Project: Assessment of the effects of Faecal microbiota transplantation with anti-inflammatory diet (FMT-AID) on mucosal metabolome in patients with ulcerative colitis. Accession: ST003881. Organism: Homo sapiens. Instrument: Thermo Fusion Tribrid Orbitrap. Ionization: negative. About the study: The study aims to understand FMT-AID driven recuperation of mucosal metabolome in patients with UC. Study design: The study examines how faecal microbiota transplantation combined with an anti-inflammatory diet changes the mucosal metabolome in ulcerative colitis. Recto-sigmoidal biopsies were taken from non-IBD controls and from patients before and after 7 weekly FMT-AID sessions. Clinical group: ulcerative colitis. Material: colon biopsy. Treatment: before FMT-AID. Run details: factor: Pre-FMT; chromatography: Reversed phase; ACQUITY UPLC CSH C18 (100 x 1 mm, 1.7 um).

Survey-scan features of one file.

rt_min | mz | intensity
1.73 | 260.7675 | 8.7e3
1.73 | 214.8543 | 8.2e3
1.73 | 126.9042 | 8.2e3
1.73 | 262.7646 | 8.1e3
1.73 | 132.9673 | 7.9e3
1.73 | 148.8637 | 7.4e3
1.73 | 386.0862 | 6.2e3
1.73 | 130.8783 | 5.7e3
1.76 | 174.8872 | 3.6e4
1.76 | 154.9187 | 3.4e4
1.76 | 195.8165 | 2.9e4
1.76 | 150.8866 | 2.6e4
1.76 | 96.9220 | 2.5e4
1.76 | 179.8420 | 2.2e4
1.76 | 91.0012 | 2.1e4
1.76 | 219.8627 | 1.7e4
1.76 | 297.7334 | 1.5e4
1.76 | 185.0569 | 1.4e4
1.76 | 314.8831 | 1.3e4
1.76 | 216.8895 | 1.2e4
1.76 | 210.8424 | 1.1e4
1.76 | 208.8373 | 1.0e4
1.76 | 211.0492 | 7.9e3
1.76 | 152.0829 | 6.9e3
1.79 | 158.8927 | 1.7e4
1.79 | 250.9756 | 1.5e4
1.79 | 156.9158 | 1.3e4
1.79 | 256.0941 | 1.3e4
1.79 | 290.9196 | 1.0e4
1.79 | 351.0620 | 1.0e4
1.79 | 213.8736 | 1.0e4
1.79 | 137.8990 | 9.8e3
1.79 | 154.8807 | 9.2e3
1.79 | 136.8944 | 7.3e3
1.79 | 170.9445 | 7.1e3
1.82 | 279.9081 | 9.2e4
1.82 | 248.9785 | 4.7e4
1.82 | 173.0050 | 3.8e4
1.82 | 286.9254 | 3.5e4
1.82 | 288.9225 | 3.2e4
1.82 | 90.9941 | 3.2e4
1.82 | 281.9052 | 3.1e4
1.82 | 315.8848 | 2.4e4
1.82 | 224.8270 | 2.1e4
1.82 | 250.9489 | 1.4e4
1.82 | 270.9605 | 1.3e4
1.82 | 136.0282 | 1.2e4
1.82 | 181.9175 | 1.1e4
1.82 | 166.9751 | 1.0e4
1.82 | 159.0299 | 9.6e3
1.82 | 196.9439 | 9.0e3
1.82 | 197.8166 | 8.8e3
1.82 | 382.9846 | 8.5e3
1.82 | 235.9183 | 8.0e3
1.82 | 288.9874 | 7.8e3
1.82 | 181.0367 | 6.9e3
1.82 | 310.9789 | 6.5e3
1.85 | 119.9469 | 2.9e4
1.85 | 128.0184 | 2.5e4
1.85 | 317.8819 | 1.5e4
1.85 | 213.8530 | 6.9e3
1.88 | 111.0086 | 5.0e4
1.88 | 128.0199 | 4.0e4
1.88 | 91.0048 | 3.6e4
1.88 | 128.0501 | 3.2e4
1.88 | 264.0740 | 2.2e4
1.88 | 222.8299 | 2.2e4
1.88 | 249.9617 | 2.1e4
1.88 | 243.9527 | 1.7e4
1.88 | 237.9358 | 1.4e4
1.88 | 224.0024 | 1.3e4
1.88 | 239.9328 | 1.1e4
1.88 | 206.0492 | 9.4e3
1.88 | 290.9451 | 7.8e3
1.88 | 116.9145 | 5.8e3
1.91 | 247.9646 | 6.3e4
1.91 | 166.0090 | 5.1e4
1.91 | 128.0373 | 5.1e4
1.91 | 128.0314 | 3.4e4
1.91 | 315.9520 | 1.4e4
1.91 | 211.8309 | 1.4e4
1.91 | 245.9501 | 1.2e4
1.91 | 165.8439 | 1.2e4
1.91 | 298.9058 | 1.1e4
1.91 | 128.0396 | 1.1e4
1.91 | 404.9988 | 8.0e3
1.94 | 161.8498 | 4.2e4
1.94 | 247.9943 | 3.9e4
1.94 | 247.9848 | 3.8e4
1.94 | 262.9292 | 3.4e4
1.94 | 163.8469 | 3.1e4
1.94 | 203.8444 | 2.5e4
1.94 | 342.0444 | 2.3e4
1.94 | 253.9816 | 1.9e4
1.94 | 337.0187 | 1.6e4
1.94 | 277.7702 | 1.4e4
1.94 | 279.7673 | 1.3e4
1.94 | 219.9316 | 1.3e4
1.94 | 264.9262 | 1.2e4
1.94 | 181.8378 | 1.0e4
1.94 | 191.0249 | 7.6e3
1.97 | 254.8974 | 3.4e4
1.97 | 258.8191 | 3.2e4
1.97 | 267.8482 | 2.8e4
1.97 | 286.8817 | 2.4e4
1.97 | 128.0388 | 2.1e4
1.97 | 372.9741 | 1.4e4
1.97 | 312.9116 | 1.3e4
1.97 | 294.8682 | 1.1e4
1.97 | 300.9027 | 1.1e4
1.97 | 95.0249 | 8.3e3
1.97 | 476.0827 | 7.7e3
1.97 | 118.0508 | 7.7e3
2.00 | 257.9934 | 9.2e4
2.00 | 272.9579 | 5.7e4
2.00 | 348.8883 | 5.1e4
2.00 | 219.8455 | 4.9e4
2.00 | 252.9003 | 4.8e4
2.00 | 128.0509 | 4.2e4
2.00 | 265.8511 | 3.9e4
2.00 | 253.8270 | 3.6e4
2.00 | 221.8426 | 3.5e4
2.00 | 91.0129 | 3.3e4
2.00 | 256.8221 | 3.3e4
2.00 | 350.8852 | 2.8e4
2.00 | 315.8335 | 2.8e4
2.00 | 261.8134 | 2.6e4
2.00 | 267.9533 | 2.2e4
2.00 | 288.1203 | 1.9e4
2.00 | 322.9403 | 1.8e4
2.00 | 317.8306 | 1.7e4
2.00 | 229.8743 | 1.7e4
2.00 | 163.8973 | 1.3e4
2.00 | 202.0722 | 1.1e4
2.00 | 238.0254 | 9.6e3
2.00 | 287.9416 | 8.2e3
2.00 | 221.0820 | 7.4e3
2.00 | 211.0977 | 7.4e3
2.03 | 213.0129 | 5.8e4
2.03 | 246.9346 | 3.5e4
2.03 | 264.0103 | 3.1e4
2.03 | 325.9808 | 2.9e4
2.03 | 216.9853 | 2.8e4
2.03 | 275.8799 | 2.0e4
2.03 | 259.0073 | 1.9e4
2.03 | 348.0183 | 1.3e4
2.03 | 340.9454 | 1.1e4
2.03 | 240.0490 | 1.1e4
2.03 | 271.0574 | 1.0e4
2.03 | 264.9812 | 9.1e3
2.06 | 214.9882 | 9.6e4
2.06 | 372.1050 | 7.2e4
2.06 | 145.0141 | 6.9e4
2.06 | 227.9606 | 6.8e4
2.06 | 324.0321 | 6.4e4
2.06 | 136.8916 | 5.3e4
2.06 | 244.0464 | 4.0e4
2.06 | 358.0472 | 2.7e4
2.06 | 308.0543 | 2.0e4
2.06 | 135.8947 | 1.9e4
2.06 | 172.9623 | 1.4e4
2.06 | 245.1144 | 1.2e4
2.06 | 245.9470 | 1.2e4
2.06 | 173.0091 | 9.8e3
2.06 | 331.9978 | 7.9e3
2.09 | 406.1045 | 1.9e4
2.09 | 266.0284 | 1.8e4
2.09 | 174.9779 | 1.6e4
2.09 | 274.9724 | 1.2e4
2.09 | 236.9268 | 1.2e4
2.09 | 199.9416 | 1.1e4
2.09 | 267.0252 | 8.6e3
2.09 | 404.1313 | 8.2e3
2.09 | 254.9913 | 7.5e3
2.12 | 275.0100 | 5.7e4
2.12 | 290.0883 | 5.1e4
2.12 | 90.9941 | 4.0e4
2.12 | 375.0261 | 3.4e4
2.12 | 278.0182 | 2.1e4
2.12 | 334.9406 | 2.0e4
2.12 | 275.0174 | 1.9e4
2.12 | 117.0056 | 1.2e4
2.12 | 214.9963 | 1.1e4
2.12 | 288.9352 | 1.0e4
2.12 | 126.9049 | 1.0e4
2.12 | 100.0038 | 8.3e3
2.12 | 116.9146 | 8.3e3
2.12 | 163.0611 | 6.2e3
2.15 | 221.0780 | 2.4e4
2.15 | 297.0383 | 1.6e4
2.15 | 175.0724 | 1.3e4
2.15 | 386.0335 | 1.3e4
2.15 | 213.0017 | 1.3e4
2.15 | 318.9997 | 9.1e3
2.15 | 260.0455 | 8.6e3
2.18 | 185.0067 | 7.8e4
2.18 | 71.0137 | 6.6e4
2.18 | 98.9489 | 6.0e4
2.18 | 164.9570 | 5.0e4
2.18 | 200.9718 | 3.3e4
2.18 | 201.9970 | 2.9e4
2.18 | 391.0161 | 2.6e4
2.18 | 161.0091 | 2.1e4
2.18 | 216.9446 | 2.1e4
2.18 | 199.9813 | 1.7e4
2.18 | 257.0280 | 1.5e4
2.18 | 357.9243 | 1.2e4
2.18 | 117.0216 | 1.2e4
2.18 | 236.9688 | 1.2e4
2.18 | 236.9783 | 1.2e4
2.18 | 246.9774 | 1.1e4
2.18 | 231.0148 | 1.1e4
2.18 | 341.1093 | 9.2e3
2.18 | 256.9373 | 8.3e3
2.18 | 311.9245 | 8.3e3
2.18 | 235.0395 | 7.6e3
2.21 | 361.0891 | 5.2e4
2.21 | 206.9888 | 3.3e4
2.21 | 261.9419 | 3.2e4
2.21 | 268.0441 | 2.7e4
2.21 | 268.9594 | 1.7e4
2.21 | 88.0039 | 1.2e4
2.21 | 212.9807 | 1.1e4
2.21 | 255.0124 | 1.1e4
2.21 | 280.9893 | 1.0e4
2.21 | 269.0530 | 9.6e3
2.21 | 117.0332 | 9.2e3
2.21 | 160.0437 | 7.2e3
2.21 | 227.1290 | 6.4e3
2.24 | 188.0564 | 6.5e4
2.24 | 247.0937 | 6.0e4
2.24 | 244.9617 | 2.7e4
2.24 | 305.9318 | 1.4e4
2.24 | 89.0263 | 1.3e4
2.24 | 117.0222 | 1.3e4
2.24 | 277.9368 | 9.3e3
2.24 | 161.8940 | 8.9e3
2.27 | 182.9911 | 9.2e4
2.27 | 214.0218 | 7.3e4
2.27 | 219.0136 | 4.3e4
2.27 | 280.0689 | 1.9e4
2.27 | 250.9516 | 1.9e4
2.27 | 250.9787 | 1.8e4
2.27 | 152.0231 | 1.7e4
2.27 | 233.9469 | 1.4e4
2.27 | 280.9842 | 1.1e4
2.30 | 204.0336 | 2.3e4
2.30 | 236.0038 | 1.9e4
2.30 | 414.0435 | 1.5e4
2.30 | 307.9474 | 1.1e4
2.30 | 312.9492 | 1.1e4
2.30 | 497.1020 | 1.1e4
2.30 | 395.0960 | 1.1e4
2.30 | 157.0869 | 9.8e3
2.30 | 123.9463 | 9.0e3
2.30 | 106.0225 | 7.9e3
2.30 | 240.8709 | 6.7e3
2.33 | 373.1083 | 1.2e4
2.33 | 201.9062 | 8.1e3
2.36 | 152.9862 | 5.7e3
2.39 | 103.9201 | 7.9e3
2.39 | 360.1526 | 7.8e3
2.41 | 118.9984 | 1.8e4
2.41 | 251.9764 | 1.3e4
2.41 | 284.0257 | 1.2e4
2.41 | 300.0256 | 1.1e4
2.41 | 280.0136 | 7.8e3
2.41 | 172.9370 | 6.7e3
2.44 | 316.0416 | 3.8e4
2.44 | 91.0128 | 3.5e4
2.44 | 363.0542 | 3.3e4
2.44 | 175.0248 | 2.3e4
2.44 | 118.9326 | 1.4e4
2.44 | 185.9626 | 1.3e4
2.44 | 202.9653 | 1.3e4
2.44 | 297.9451 | 1.0e4
2.44 | 456.0842 | 9.2e3
2.44 | 196.0616 | 6.7e3
2.47 | 180.0666 | 9.4e4
2.47 | 171.0274 | 7.9e4
2.47 | 129.9756 | 4.6e4
2.47 | 247.9626 | 4.1e4
2.47 | 232.9981 | 3.0e4
2.47 | 310.0247 | 2.7e4
2.47 | 383.1226 | 1.8e4
2.47 | 324.9889 | 1.3e4
2.47 | 378.0121 | 1.3e4
2.47 | 231.0200 | 9.1e3
2.47 | 252.9164 | 8.3e3
2.47 | 300.9856 | 7.5e3
2.47 | 289.0776 | 7.3e3
2.47 | 333.0320 | 6.1e3
2.47 | 102.9332 | 5.9e3
2.50 | 189.0404 | 6.2e4
2.50 | 88.0402 | 4.3e4
2.50 | 90.9940 | 4.3e4
2.50 | 191.9463 | 3.6e4
2.50 | 166.0145 | 2.0e4
2.50 | 76.0119 | 2.0e4
2.50 | 418.0970 | 2.0e4
2.50 | 347.1098 | 1.2e4
2.50 | 184.8897 | 9.3e3
2.50 | 196.8851 | 9.1e3
2.50 | 352.1139 | 9.1e3
2.50 | 112.9722 | 5.2e3
2.53 | 88.9879 | 8.2e4
2.53 | 374.1207 | 4.3e4
2.53 | 198.0384 | 3.4e4
2.53 | 100.9459 | 2.5e4
2.53 | 197.0317 | 1.1e4
2.53 | 259.9339 | 9.0e3
2.53 | 248.9096 | 7.5e3
2.53 | 227.1290 | 7.1e3
2.53 | 157.0141 | 7.0e3
2.56 | 359.0734 | 4.3e4
2.56 | 357.0554 | 4.3e4
2.56 | 387.9849 | 4.3e4
2.56 | 341.0392 | 3.4e4
2.56 | 289.0584 | 1.2e4
2.56 | 455.9724 | 1.1e4
2.56 | 244.0595 | 1.1e4
2.56 | 289.0775 | 1.1e4
2.56 | 347.0734 | 1.0e4
2.56 | 260.0090 | 9.5e3
2.56 | 333.0579 | 7.8e3
2.56 | 283.9028 | 6.1e3
2.56 | 118.0508 | 5.8e3
2.56 | 450.9735 | 5.8e3
2.56 | 456.9905 | 5.7e3
2.59 | 360.9983 | 7.4e4
2.59 | 302.0454 | 7.2e4
2.59 | 333.0942 | 6.5e4
2.59 | 341.0299 | 4.8e4
2.59 | 319.0784 | 4.0e4
2.59 | 379.0373 | 3.4e4
2.59 | 110.0246 | 2.0e4
2.59 | 384.0330 | 1.8e4
2.59 | 370.9970 | 1.7e4
2.59 | 331.0786 | 1.6e4
2.59 | 576.1056 | 1.5e4
2.59 | 343.0188 | 1.4e4
2.59 | 200.0565 | 1.4e4
2.59 | 307.0554 | 1.3e4
2.59 | 437.9675 | 1.2e4
2.59 | 473.0742 | 1.1e4
2.59 | 326.9719 | 1.0e4
2.59 | 290.0650 | 9.0e3
2.59 | 396.1050 | 8.8e3
2.59 | 556.1189 | 8.5e3
2.59 | 342.9876 | 8.5e3
2.59 | 203.0496 | 8.4e3
2.59 | 90.7731 | 8.1e3
2.59 | 164.8954 | 7.8e3
2.59 | 91.2348 | 7.7e3
2.59 | 346.0057 | 6.8e3
2.62 | 276.0177 | 2.1e4
2.62 | 555.1274 | 1.8e4
2.62 | 591.1100 | 1.1e4
2.62 | 342.9974 | 1.0e4
2.62 | 169.0869 | 7.9e3
2.62 | 150.9827 | 6.0e3
2.62 | 189.8890 | 5.9e3
2.65 | 321.0154 | 4.8e4
2.65 | 142.9961 | 3.2e4
2.65 | 389.0029 | 1.7e4
2.65 | 438.9852 | 9.1e3
2.65 | 662.1023 | 7.5e3
2.65 | 412.9983 | 5.6e3
2.65 | 108.0453 | 5.4e3
2.68 | 72.9929 | 5.5e4
2.68 | 130.0872 | 4.0e4
2.68 | 226.9276 | 1.7e4
2.68 | 506.9729 | 1.0e4
2.68 | 167.0349 | 6.4e3
2.68 | 245.9471 | 6.3e3
2.68 | 254.9913 | 5.6e3
2.71 | 91.0127 | 4.1e4
2.71 | 90.9948 | 2.1e4
2.71 | 360.9709 | 1.9e4
2.71 | 89.0334 | 1.6e4
2.71 | 154.9748 | 9.0e3
2.71 | 75.0156 | 6.6e3
2.74 | 146.9232 | 2.5e4
2.74 | 186.9295 | 2.4e4
2.74 | 258.9161 | 1.6e4
2.74 | 159.9390 | 1.0e4
2.74 | 286.9699 | 9.0e3
2.74 | 215.0328 | 8.7e3
2.74 | 363.0480 | 6.9e3
2.74 | 452.0204 | 6.0e3
2.74 | 199.9363 | 5.5e3
2.77 | 198.9364 | 6.6e4
2.77 | 173.9261 | 3.7e4
2.77 | 162.8933 | 2.1e4
2.77 | 275.9188 | 1.9e4
2.77 | 203.9363 | 1.0e4
2.77 | 163.0611 | 9.9e3
2.77 | 144.0301 | 8.9e3
2.77 | 316.8876 | 7.4e3
2.80 | 164.9474 | 6.5e4
